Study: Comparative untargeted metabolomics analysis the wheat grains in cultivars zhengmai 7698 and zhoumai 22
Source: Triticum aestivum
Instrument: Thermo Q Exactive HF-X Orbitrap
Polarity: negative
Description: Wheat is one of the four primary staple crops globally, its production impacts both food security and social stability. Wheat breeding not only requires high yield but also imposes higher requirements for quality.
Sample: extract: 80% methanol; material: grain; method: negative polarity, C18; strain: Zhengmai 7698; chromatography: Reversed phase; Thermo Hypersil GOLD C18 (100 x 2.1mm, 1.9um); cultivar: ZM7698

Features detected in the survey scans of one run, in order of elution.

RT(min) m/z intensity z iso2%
1.21 264.935 1.1e6 - -
1.22 196.946 2.8e6 - -
1.22 768.704 2.2e6 - -
1.22 914.633 2.2e6 1 97
1.22 852.665 2.1e6 - -
1.22 516.819 2.0e6 - -
1.22 600.781 2.0e6 - -
1.22 684.743 1.9e6 - -
1.22 1000.594 1.2e6 - -
1.22 854.664 1.1e6 - -
1.22 936.625 1.1e6 - -
1.22 770.702 1.0e6 - -
1.22 620.752 1.0e6 - -
1.22 1054.534 7.2e6 1 31
1.22 1052.535 6.2e6 1 -
1.22 804.649 5.6e6 1 17
1.22 952.600 5.5e6 1 83
1.22 720.687 5.1e6 - -
1.22 888.610 4.9e6 1 -
1.22 636.725 4.4e6 - -
1.22 1138.495 4.3e6 - -
1.22 552.763 4.2e6 - -
1.22 843.632 4.1e6 1 -
1.22 1136.495 4.0e6 - -
1.22 927.592 3.8e6 1 32
1.22 1036.562 3.7e6 1 93
1.22 972.571 3.6e6 - -
1.22 759.670 3.3e6 1 -
1.22 835.644 3.2e6 1 -
1.22 793.664 3.1e6 1 -
1.22 842.632 3.0e6 - -
1.22 1222.455 2.9e6 - -
1.22 877.626 2.9e6 1 -
1.22 876.626 2.9e6 - -
1.22 468.801 2.9e6 - -
1.22 919.605 2.8e6 1 -
1.22 961.586 2.8e6 1 -
1.22 1122.521 2.7e6 - -
1.22 751.683 2.6e6 - -
1.22 758.671 2.5e6 - -
1.22 1220.456 2.4e6 - -
1.22 384.840 2.4e6 - -
1.22 1003.566 2.3e6 - -
1.22 834.642 2.3e6 - -
1.22 1120.523 2.3e6 - -
1.22 1140.494 2.2e6 - -
1.22 1012.551 2.2e6 - -
1.22 1306.417 2.1e6 - -
1.22 926.592 2.1e6 - -
1.22 750.681 2.0e6 - -
1.22 1206.483 1.9e6 - -
1.22 918.604 1.9e6 - -
1.22 788.676 1.8e6 - -
1.22 872.638 1.7e6 - -
1.22 792.664 1.6e6 - -
1.22 709.702 1.5e6 - -
1.22 1002.566 1.5e6 - -
1.22 956.600 1.4e6 - -
1.22 1290.441 1.4e6 - -
1.22 704.714 1.4e6 - -
1.22 1088.525 1.4e6 - -
1.22 1204.484 1.3e6 - -
1.22 300.878 1.3e6 - -
1.22 1304.417 1.2e6 - -
1.22 584.944 1.1e6 - -
1.23 508.950 2.9e6 - -
1.23 424.989 2.9e6 - -
1.23 592.912 2.4e6 - -
1.23 676.873 2.1e6 - -
1.23 192.018 1.2e6 - -
1.23 238.024 1.2e6 - -
1.24 538.738 7.7e6 - -
1.24 454.777 6.9e6 - -
1.24 622.700 6.9e6 - -
1.24 466.892 6.9e6 - -
1.24 706.661 6.8e6 - -
1.24 555.038 6.7e6 - -
1.24 257.066 6.4e6 - -
1.24 708.660 6.3e6 - -
1.24 382.931 6.2e6 - -
1.24 540.736 5.8e6 - -
1.24 792.621 5.3e6 - -
1.24 456.774 4.8e6 - -
1.24 790.622 4.8e6 - -
1.24 876.582 4.2e6 - -
1.24 639.000 3.7e6 - -
1.24 874.584 3.1e6 - -
1.24 722.961 3.0e6 - -
1.24 690.688 1.9e6 - -
1.24 341.028 1.8e6 - -
1.24 692.686 1.7e6 - -
1.25 372.813 7.2e6 - -
1.25 288.851 6.1e6 - -
1.25 343.114 5.7e6 - -
1.25 120.927 4.9e6 - -
1.25 108.900 4.3e6 - -
1.25 110.898 3.9e6 - -
1.25 199.033 3.8e6 - -
1.25 606.726 2.0e6 - -
1.25 522.765 2.0e6 - -
